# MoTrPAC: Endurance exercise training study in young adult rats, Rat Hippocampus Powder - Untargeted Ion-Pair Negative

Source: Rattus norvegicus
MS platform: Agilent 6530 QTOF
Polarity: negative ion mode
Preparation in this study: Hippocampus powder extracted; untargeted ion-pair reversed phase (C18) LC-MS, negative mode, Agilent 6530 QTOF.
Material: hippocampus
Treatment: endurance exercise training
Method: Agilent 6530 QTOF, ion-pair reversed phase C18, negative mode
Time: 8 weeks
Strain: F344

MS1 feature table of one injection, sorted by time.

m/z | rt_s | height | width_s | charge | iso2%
95.255 | 626 | 2.3e3 | 6 | - | -
1097.169 | 626 | 1.9e3 | 5 | 1 | -
95.446 | 626 | 1.9e3 | 6 | - | -
1180.116 | 626 | 1.9e3 | 6 | 1 | 41
67.996 | 626 | 1.8e3 | 6 | - | -
407.068 | 626 | 1.7e3 | 7 | - | -
226.037 | 626 | 1.7e3 | 5 | - | -
69.996 | 626 | 1.6e3 | 9 | - | -
338.989 | 626 | 1.5e3 | 6 | - | -
97.354 | 626 | 1.4e3 | 6 | - | -
69.910 | 626 | 1.3e3 | 8 | - | -
95.541 | 626 | 1.3e3 | 4 | - | -
125.907 | 626 | 1.3e3 | 4 | - | -
97.451 | 626 | 1.2e3 | 6 | - | -
70.078 | 627 | 2.1e3 | 8 | - | -
823.151 | 627 | 1.9e3 | 6 | - | -
70.162 | 627 | 1.6e3 | 7 | - | -
1013.177 | 628 | 3.8e3 | 7 | 1 | -
71.931 | 628 | 1.1e3 | 8 | - | -
1136.190 | 629 | 3.3e3 | 5 | 1 | -
1035.160 | 629 | 1.8e3 | 5 | 1 | -
1115.212 | 629 | 1.7e3 | 5 | - | -
743.026 | 630 | 2.1e3 | 7 | 1 | 36
1150.176 | 630 | 1.4e3 | 4 | 1 | -
237.008 | 630 | 1.1e3 | 5 | - | -
671.206 | 631 | 2.2e3 | 3 | - | -
1194.142 | 631 | 1.6e3 | 6 | 1 | -
833.100 | 631 | 1.4e3 | 5 | - | -
996.013 | 631 | 1.4e3 | 6 | - | -
1172.160 | 631 | 1.4e3 | 7 | 1 | -
587.096 | 631 | 1.2e3 | 7 | - | -
693.189 | 632 | 2.5e3 | 6 | - | -
731.072 | 632 | 1.4e3 | 8 | - | -
889.095 | 632 | 1.1e3 | 5 | - | -
569.027 | 633 | 4.2e3 | 7 | - | -
709.088 | 633 | 3.8e3 | 7 | 1 | -
830.190 | 633 | 3.7e3 | 5 | 1 | -
695.282 | 633 | 3.0e3 | 7 | 1 | -
191.019 | 633 | 1.9e3 | 9 | - | -
1035.042 | 633 | 1.8e3 | 6 | - | -
1007.044 | 633 | 1.3e3 | 8 | - | -
738.981 | 633 | 1.2e3 | 9 | - | -
1044.113 | 633 | 1.1e3 | 5 | - | -
509.140 | 634 | 4.9e3 | 7 | 1 | -
795.261 | 634 | 3.7e3 | 6 | 1 | 23
1081.379 | 634 | 3.1e3 | 4 | - | -
1013.059 | 634 | 2.5e3 | 8 | - | -
798.237 | 634 | 2.4e3 | 4 | 1 | -
937.147 | 634 | 2.1e3 | 6 | 1 | -
959.130 | 634 | 1.7e3 | 6 | - | -
600.067 | 634 | 1.6e3 | 5 | - | -
883.215 | 634 | 1.2e3 | 6 | - | -
654.005 | 635 | 2.5e3 | 7 | - | -
515.090 | 635 | 2.0e3 | 7 | - | -
874.144 | 635 | 1.7e3 | 7 | 1 | -
1022.126 | 635 | 1.3e3 | 4 | - | -
1056.988 | 635 | 1.2e3 | 6 | - | -
512.115 | 636 | 1.5e3 | 6 | 1 | -
591.145 | 636 | 1.4e3 | 8 | - | -
1086.060 | 637 | 1.5e3 | 4 | - | -
622.990 | 638 | 4.7e3 | 7 | 1 | -
1152.010 | 638 | 1.3e3 | 5 | - | -
685.986 | 639 | 3.0e3 | 5 | - | -
707.965 | 639 | 2.9e3 | 7 | 1 | -
645.011 | 639 | 1.8e3 | 8 | - | -
792.945 | 639 | 1.5e3 | 6 | - | -
877.924 | 639 | 1.3e3 | 5 | - | -
708.123 | 640 | 4.8e3 | 7 | 1 | 16
521.984 | 640 | 4.4e3 | 12 | - | -
847.137 | 640 | 2.1e3 | 7 | 1 | -
878.079 | 640 | 1.3e3 | 6 | 1 | -
793.100 | 641 | 2.3e3 | 7 | 1 | -
771.120 | 641 | 2.2e3 | 5 | - | -
533.174 | 642 | 2.2e3 | 6 | - | -
828.112 | 643 | 2.5e3 | 6 | - | -
869.125 | 643 | 2.4e3 | 9 | 1 | -
1035.175 | 643 | 2.2e3 | 7 | 1 | -
771.069 | 643 | 1.9e3 | 6 | - | -
1057.154 | 643 | 1.8e3 | 6 | 1 | -
1013.191 | 644 | 4.4e3 | 6 | 1 | 28
891.108 | 644 | 3.2e3 | 7 | 1 | -
463.117 | 644 | 1.3e3 | 7 | - | -
910.119 | 644 | 1.3e3 | 6 | - | -
482.962 | 645 | 1.6e3 | 7 | - | -
621.038 | 647 | 3.3e3 | 10 | 1 | -
660.011 | 647 | 1.3e3 | 9 | - | -
1096.577 | 647 | 1.1e3 | 8 | 1 | -
342.045 | 648 | 3.0e3 | 6 | - | -
729.059 | 648 | 1.9e3 | 6 | - | -
1127.201 | 648 | 1.4e3 | 6 | 1 | -
707.077 | 649 | 5.0e3 | 5 | 1 | -
1028.145 | 649 | 4.4e3 | 5 | 1 | -
638.030 | 649 | 4.4e3 | 6 | 1 | 11
1006.163 | 649 | 4.1e3 | 5 | 1 | -
302.052 | 649 | 3.7e3 | 7 | 1 | -
826.009 | 649 | 1.2e3 | 4 | - | -
427.020 | 649 | 1.1e3 | 7 | - | -
1050.128 | 650 | 2.6e3 | 5 | 1 | -
1170.107 | 650 | 2.3e3 | 5 | 1 | -
432.125 | 650 | 2.1e3 | 7 | 1 | -
879.969 | 650 | 1.2e3 | 7 | - | -
755.074 | 651 | 3.8e3 | 7 | 1 | -
419.987 | 651 | 2.0e3 | 6 | 1 | -
240.051 | 651 | 1.5e3 | 5 | - | -
641.133 | 651 | 1.2e3 | 4 | - | -
893.004 | 652 | 4.1e3 | 8 | 1 | -
587.978 | 652 | 2.2e3 | 9 | 1 | 28
914.985 | 652 | 1.8e3 | 9 | - | -
827.058 | 652 | 1.5e3 | 8 | - | -
886.996 | 652 | 1.2e3 | 7 | - | -
744.084 | 652 | 1.5e3 | 9 | 1 | -
625.941 | 652 | 1.2e3 | 10 | - | -
1050.940 | 653 | 2.4e3 | 6 | - | -
558.900 | 653 | 2.2e3 | 11 | - | -
1065.897 | 653 | 2.1e3 | 7 | 1 | -
561.908 | 653 | 2.0e3 | 6 | - | -
1068.904 | 653 | 1.4e3 | 6 | - | -
521.006 | 653 | 1.2e3 | 6 | - | -
621.927 | 653 | 1.2e3 | 9 | - | -
1078.930 | 654 | 5.1e3 | 7 | 1 | -
739.202 | 654 | 2.7e3 | 6 | 1 | -
603.956 | 654 | 2.5e3 | 6 | - | -
1100.909 | 654 | 2.1e3 | 7 | 1 | -
1072.919 | 654 | 1.6e3 | 6 | 1 | -
1122.891 | 654 | 1.6e3 | 7 | - | -
628.911 | 654 | 1.5e3 | 5 | - | -
621.920 | 654 | 1.4e3 | 8 | - | -
1094.901 | 654 | 1.2e3 | 5 | - | -
612.948 | 655 | 4.9e3 | 10 | 1 | -
719.908 | 655 | 1.9e3 | 16 | - | -
549.952 | 656 | 3.1e3 | 10 | - | -
634.930 | 656 | 2.4e3 | 11 | - | -
768.182 | 656 | 1.6e3 | 6 | - | -
674.027 | 657 | 2.6e3 | 7 | 1 | -
1181.020 | 657 | 1.1e3 | 5 | - | -
824.179 | 659 | 1.1e3 | 16 | - | -
804.884 | 660 | 1.2e3 | 15 | - | -
662.216 | 660 | 1.1e3 | 9 | - | -
663.047 | 663 | 1.3e3 | 6 | - | -
449.105 | 664 | 1.4e3 | 6 | - | -
194.989 | 671 | 3.9e3 | 6 | - | -
131.945 | 671 | 2.0e3 | 4 | - | -
161.914 | 671 | 1.8e3 | 24 | - | -
132.924 | 672 | 4.4e3 | 28 | - | -
178.977 | 672 | 3.8e3 | 8 | - | -
84.991 | 672 | 2.6e3 | 6 | - | -
100.934 | 672 | 1.9e3 | 5 | - | -
945.133 | 672 | 1.9e3 | 7 | - | -
130.993 | 672 | 1.6e3 | 5 | - | -
379.297 | 672 | 1.5e3 | 5 | - | -
395.149 | 672 | 1.2e3 | 27 | - | -
112.986 | 673 | 3.5e3 | 10 | - | -
443.183 | 673 | 2.0e3 | 8 | - | -
1146.069 | 674 | 3.8e3 | 8 | 1 | 26
241.011 | 674 | 1.6e3 | 9 | - | -
327.196 | 676 | 4.9e3 | 25 | - | -
535.083 | 676 | 2.1e3 | 6 | - | -
209.005 | 676 | 1.8e3 | 7 | - | -
860.111 | 676 | 1.4e3 | 6 | - | -
1109.121 | 676 | 1.2e3 | 7 | 1 | -
838.127 | 677 | 3.5e3 | 6 | 1 | -
226.995 | 677 | 2.7e3 | 12 | - | -
377.190 | 677 | 1.9e3 | 12 | 1 | -
259.000 | 677 | 1.6e3 | 5 | - | -
1082.166 | 677 | 1.5e3 | 4 | 2 | -
1109.130 | 677 | 1.1e3 | 6 | - | -
115.921 | 678 | 2.3e3 | 12 | - | -
999.316 | 681 | 2.5e3 | 7 | 1 | 20
892.071 | 681 | 2.2e3 | 8 | - | -
908.042 | 681 | 2.0e3 | 7 | 1 | -
1182.630 | 681 | 1.6e3 | 6 | 2 | -
867.043 | 681 | 1.2e3 | 5 | - | -
967.164 | 681 | 1.1e3 | 7 | - | -
930.025 | 682 | 1.8e3 | 7 | 1 | -
1193.621 | 682 | 1.5e3 | 4 | 1 | -
886.061 | 682 | 1.5e3 | 8 | 1 | -
889.031 | 682 | 1.4e3 | 7 | 1 | -
1084.294 | 682 | 1.3e3 | 8 | 1 | -
1106.276 | 683 | 1.5e3 | 6 | 1 | -
1015.000 | 684 | 1.2e3 | 9 | - | -
1191.992 | 687 | 1.2e3 | 8 | - | -
852.084 | 688 | 4.8e3 | 7 | 1 | 14
937.059 | 688 | 4.3e3 | 7 | 1 | -
915.075 | 688 | 2.9e3 | 7 | 1 | -
1022.035 | 688 | 2.7e3 | 8 | 1 | -
1107.013 | 688 | 2.1e3 | 7 | - | -
116.929 | 689 | 1.3e3 | 9 | - | -
63.993 | 690 | 1.1e3 | 29 | - | -
1055.345 | 691 | 1.2e3 | 6 | 1 | -
59.014 | 692 | 4.1e3 | 7 | - | -
372.214 | 692 | 3.7e3 | 7 | 1 | -
399.323 | 692 | 3.4e3 | 7 | - | -
402.297 | 692 | 3.3e3 | 8 | 1 | -
910.148 | 692 | 1.6e3 | 8 | 1 | -
366.265 | 693 | 4.6e3 | 8 | 1 | -
162.999 | 693 | 1.2e3 | 10 | - | -
612.250 | 694 | 2.6e3 | 6 | - | -
401.898 | 694 | 2.2e3 | 9 | - | -
339.302 | 694 | 1.5e3 | 10 | - | -
477.185 | 700 | 3.2e3 | 7 | 1 | -
